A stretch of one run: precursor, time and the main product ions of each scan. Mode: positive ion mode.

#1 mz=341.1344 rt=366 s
115.052 20% | 141.073 15% | 142.160 28% | 167.087 13% | 234.985 18% | 239.115 15% | 240.077 19% | 240.231 16% | 241.111 19% | 242.928 19% | 245.105 16% | 253.090 18% | 267.102 100% | 267.158 8% | 268.111 38% | 269.041 18% | 275.085 14% | 281.120 23% | 282.111 16% | 300.000 29% | 309.124 29% | 339.185 9%

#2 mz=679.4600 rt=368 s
135.003 17% | 141.050 18% | 204.121 22% | 254.171 20% | 259.052 18% | 268.272 18% | 296.128 16% | 344.979 20% | 357.162 19% | 371.172 16% | 372.159 17% | 373.235 15% | 390.829 22% | 417.994 19% | 472.809 19% | 489.789 20% | 560.564 28% | 573.350 17% | 593.104 23% | 676.373 19% | 677.386 34% | 679.459 100%

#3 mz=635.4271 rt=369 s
245.179 12% | 254.047 26% | 277.782 13% | 286.908 12% | 297.238 20% | 305.179 18% | 325.054 21% | 356.932 28% | 357.997 23% | 358.144 17% | 403.904 6% | 419.182 14% | 430.042 25% | 490.193 23% | 516.664 20% | 524.187 24% | 554.122 11% | 554.464 17% | 567.289 14% | 633.610 19% | 635.435 100%

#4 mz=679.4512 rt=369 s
158.958 21% | 305.138 21% | 353.287 27% | 357.156 24% | 358.144 32% | 359.913 26% | 360.850 30% | 361.114 29% | 371.167 28% | 419.207 23% | 488.331 23% | 538.380 21% | 551.094 39% | 554.295 38% | 565.120 26% | 574.055 24% | 579.878 33% | 619.145 32% | 626.347 27% | 642.025 26% | 677.424 24% | 679.453 100%

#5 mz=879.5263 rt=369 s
134.998 23% | 158.016 20% | 201.163 27% | 226.783 21% | 289.144 18% | 310.108 20% | 328.115 21% | 339.148 18% | 357.145 25% | 359.169 20% | 365.139 100% | 366.147 68% | 371.168 17% | 389.165 22% | 396.800 19% | 430.901 20% | 437.158 23% | 537.387 20% | 538.397 47% | 687.870 18% | 719.338 19% | 728.210 19%

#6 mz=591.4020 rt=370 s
154.894 15% | 160.868 15% | 171.849 14% | 173.114 13% | 236.130 12% | 250.175 14% | 318.154 11% | 339.855 12% | 341.166 10% | 363.144 11% | 365.138 14% | 366.939 13% | 383.173 17% | 387.149 16% | 388.152 16% | 437.136 11% | 439.157 13% | 497.530 17% | 506.798 10% | 539.946 15% | 558.293 18% | 591.406 100%

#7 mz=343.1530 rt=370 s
105.033 21% | 106.045 12% | 140.869 13% | 143.049 13% | 149.006 27% | 163.077 17% | 171.015 21% | 185.093 17% | 197.090 23% | 199.107 23% | 205.964 17% | 213.086 14% | 227.107 15% | 241.089 100% | 241.302 10% | 242.085 36% | 242.113 15% | 255.107 34% | 265.092 23% | 267.099 20% | 282.294 12% | 283.094 15%

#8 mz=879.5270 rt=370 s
107.965 27% | 146.938 39% | 158.968 26% | 192.946 34% | 214.926 36% | 241.927 41% | 297.282 26% | 323.094 33% | 324.082 34% | 357.168 35% | 358.154 34% | 364.123 30% | 365.136 97% | 366.138 100% | 371.175 27% | 426.939 28% | 485.103 28% | 537.401 32% | 568.141 30% | 791.188 29% | 794.006 27% | 811.340 39%

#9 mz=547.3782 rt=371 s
134.975 20% | 203.129 13% | 259.763 10% | 259.939 20% | 261.179 10% | 261.778 20% | 337.935 15% | 351.866 15% | 356.033 15% | 357.014 20% | 365.145 18% | 371.171 16% | 405.152 16% | 408.287 18% | 411.200 21% | 465.238 12% | 482.153 11% | 487.012 19% | 540.233 10% | 542.901 9% | 545.408 18% | 547.385 100%

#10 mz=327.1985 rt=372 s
113.011 59% | 127.987 46% | 185.207 58% | 186.225 100% | 187.230 53% | 191.027 27% | 204.963 44% | 213.106 66% | 221.085 68% | 283.879 24%

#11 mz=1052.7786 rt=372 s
133.982 19% | 329.247 17% | 357.165 16% | 371.129 20% | 371.168 16% | 419.124 14% | 438.386 18% | 450.993 16% | 500.371 15% | 503.149 14% | 537.395 100% | 538.400 42% | 539.389 16% | 541.659 17% | 578.325 16% | 633.384 15% | 646.459 16% | 705.292 14% | 705.329 19% | 835.958 13% | 921.335 19% | 947.618 13%

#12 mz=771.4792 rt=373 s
185.077 10% | 211.931 8% | 215.096 13% | 227.062 13% | 270.967 8% | 279.114 11% | 292.018 13% | 329.226 10% | 371.164 21% | 409.850 11% | 436.226 14% | 473.123 7% | 486.766 11% | 497.171 10% | 529.261 12% | 537.406 9% | 562.128 9% | 563.777 8% | 626.377 9% | 685.402 9% | 745.574 9% | 771.489 100%

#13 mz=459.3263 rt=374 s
102.063 3% | 119.048 27% | 165.058 25% | 191.005 28% | 207.043 27% | 209.093 24% | 222.912 20% | 236.963 25% | 238.967 19% | 280.902 11% | 283.269 63% | 331.215 21% | 346.792 10% | 371.177 22% | 372.169 9% | 372.175 15% | 439.324 16% | 459.330 100%

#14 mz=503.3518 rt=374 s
97.956 26% | 156.947 22% | 176.154 31% | 256.906 33% | 259.103 21% | 301.909 17% | 311.031 23% | 371.179 17% | 372.173 26% | 373.157 17% | 380.179 29% | 381.115 23% | 398.125 17% | 399.122 17% | 409.137 20% | 412.829 21% | 419.178 60% | 419.989 19% | 433.197 19% | 476.024 21% | 477.162 22% | 503.353 100%

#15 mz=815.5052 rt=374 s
117.078 34% | 156.944 27% | 231.086 27% | 242.934 40% | 263.963 40% | 272.151 30% | 272.950 27% | 305.169 27% | 365.104 27% | 365.149 29% | 376.038 26% | 387.130 30% | 413.270 27% | 535.336 39% | 537.396 52% | 538.407 27% | 645.150 29% | 682.820 36% | 757.320 39% | 798.073 29% | 812.498 28% | 815.504 100%

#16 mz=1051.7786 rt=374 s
129.053 12% | 129.093 15% | 189.002 16% | 243.928 15% | 357.146 12% | 371.167 13% | 379.904 11% | 439.139 13% | 456.144 16% | 466.321 14% | 511.955 11% | 537.166 12% | 537.394 100% | 538.395 35% | 539.393 14% | 540.238 12% | 584.790 13% | 634.718 14% | 812.804 14% | 849.293 14% | 898.964 12% | 942.687 11%

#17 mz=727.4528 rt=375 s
133.983 9% | 176.125 13% | 184.101 11% | 200.097 9% | 214.119 9% | 216.110 12% | 257.146 9% | 259.099 9% | 288.150 10% | 309.044 10% | 371.187 12% | 376.197 10% | 376.892 12% | 419.239 9% | 426.101 9% | 463.275 12% | 485.818 12% | 641.346 11% | 647.543 11% | 690.665 10% | 695.821 10% | 727.457 100%

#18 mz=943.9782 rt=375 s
175.946 41% | 262.916 39% | 293.065 100% | 294.093 58% | 370.229 41% | 371.164 83% | 395.231 43% | 411.152 41% | 537.396 91% | 538.396 70% | 539.392 40% | 561.836 35% | 597.118 58% | 613.088 54% | 617.151 42% | 650.718 38% | 708.754 43% | 719.346 42% | 720.042 37% | 768.662 71% | 788.119 54% | 849.252 44%

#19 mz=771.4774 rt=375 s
135.003 73% | 176.998 70% | 226.957 59% | 228.134 69% | 242.014 77% | 243.121 73% | 260.768 54% | 273.174 69% | 293.069 62% | 297.036 100% | 307.053 62% | 347.167 79% | 349.220 51% | 361.190 58% | 365.152 55% | 371.160 56% | 419.186 70% | 513.114 63% | 537.420 65% | 541.224 52% | 552.937 58% | 566.033 54%

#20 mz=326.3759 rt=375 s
121.061 89% | 126.956 81% | 128.064 57% | 134.933 57% | 140.997 78% | 142.949 100% | 177.170 61% | 186.224 63% | 187.024 61% | 224.058 68% | 277.997 48% | 312.141 83% | 324.351 81%

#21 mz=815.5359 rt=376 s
334.014 4% | 369.209 5% | 371.155 4% | 537.397 100% | 538.233 5% | 538.399 32% | 539.400 15% | 540.390 8% | 542.412 4%

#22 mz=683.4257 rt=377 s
127.037 6% | 155.063 6% | 158.086 6% | 171.057 7% | 173.083 6% | 187.116 6% | 223.004 5% | 227.128 6% | 239.054 5% | 243.116 11% | 261.112 6% | 271.151 6% | 301.138 6% | 371.164 6% | 384.167 7% | 406.175 7% | 589.947 6% | 615.836 7% | 647.938 6% | 680.461 7% | 681.084 6% | 683.435 100%

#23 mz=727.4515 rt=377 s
149.018 14% | 180.955 17% | 184.990 14% | 202.931 14% | 215.087 16% | 227.122 21% | 268.800 15% | 271.144 15% | 301.135 14% | 302.179 14% | 309.037 33% | 317.211 14% | 383.165 16% | 383.805 16% | 416.907 19% | 478.485 16% | 517.116 14% | 520.820 16% | 530.159 17% | 639.807 17% | 717.049 17% | 727.459 100%

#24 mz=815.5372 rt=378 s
298.250 4% | 301.140 6% | 360.195 5% | 419.189 4% | 455.284 5% | 537.395 100% | 538.399 34% | 539.399 12% | 815.528 7%

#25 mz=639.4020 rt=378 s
96.046 5% | 142.060 6% | 155.070 5% | 156.075 5% | 171.059 5% | 178.141 6% | 215.091 5% | 246.110 5% | 271.144 5% | 331.175 5% | 332.081 6% | 365.142 10% | 375.211 8% | 420.070 7% | 467.907 5% | 497.845 6% | 515.283 4% | 552.168 5% | 553.290 7% | 580.806 6% | 607.879 5% | 639.407 100%

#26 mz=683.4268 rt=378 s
99.955 21% | 157.076 20% | 168.068 23% | 173.093 20% | 187.105 19% | 199.096 26% | 220.990 19% | 222.992 20% | 227.136 28% | 263.061 18% | 284.935 25% | 296.277 23% | 306.871 36% | 344.874 20% | 402.249 22% | 419.181 18% | 435.220 41% | 587.044 19% | 593.693 21% | 625.379 20% | 681.351 38% | 683.434 100%

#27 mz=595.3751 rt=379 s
112.053 7% | 127.034 7% | 141.063 4% | 156.071 5% | 171.060 6% | 199.096 8% | 215.085 4% | 229.108 4% | 230.105 4% | 232.101 4% | 239.096 4% | 244.120 5% | 336.061 4% | 349.201 5% | 367.858 4% | 369.214 4% | 389.192 4% | 509.274 8% | 510.288 9% | 523.288 4% | 593.710 4% | 595.381 100%

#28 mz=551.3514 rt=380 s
111.037 5% | 112.050 5% | 156.075 5% | 184.955 5% | 234.990 6% | 285.016 7% | 287.160 5% | 303.153 6% | 312.865 5% | 313.168 5% | 313.198 5% | 338.828 6% | 371.163 6% | 381.880 5% | 382.125 6% | 409.164 5% | 425.220 6% | 426.240 5% | 465.246 8% | 500.963 5% | 549.370 5% | 551.352 100%

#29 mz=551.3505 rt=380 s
127.035 6% | 135.818 6% | 140.011 5% | 140.086 6% | 156.080 7% | 161.095 6% | 170.152 7% | 171.062 10% | 188.065 5% | 199.096 9% | 215.095 6% | 242.928 5% | 244.886 6% | 260.867 6% | 287.152 11% | 288.144 9% | 303.145 8% | 463.801 6% | 465.247 16% | 466.290 6% | 481.275 6% | 551.355 100%

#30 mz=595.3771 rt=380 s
111.042 8% | 127.032 6% | 129.055 6% | 155.072 6% | 171.061 13% | 184.098 6% | 220.937 7% | 227.128 9% | 241.086 17% | 242.090 7% | 259.112 6% | 271.164 6% | 283.101 10% | 287.151 7% | 300.838 6% | 331.179 8% | 347.172 10% | 371.168 6% | 373.168 7% | 420.172 7% | 439.211 6% | 595.382 100%

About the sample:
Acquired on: maXis
Method: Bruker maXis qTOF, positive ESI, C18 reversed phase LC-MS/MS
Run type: standard
Project: NIH Natural Products Library
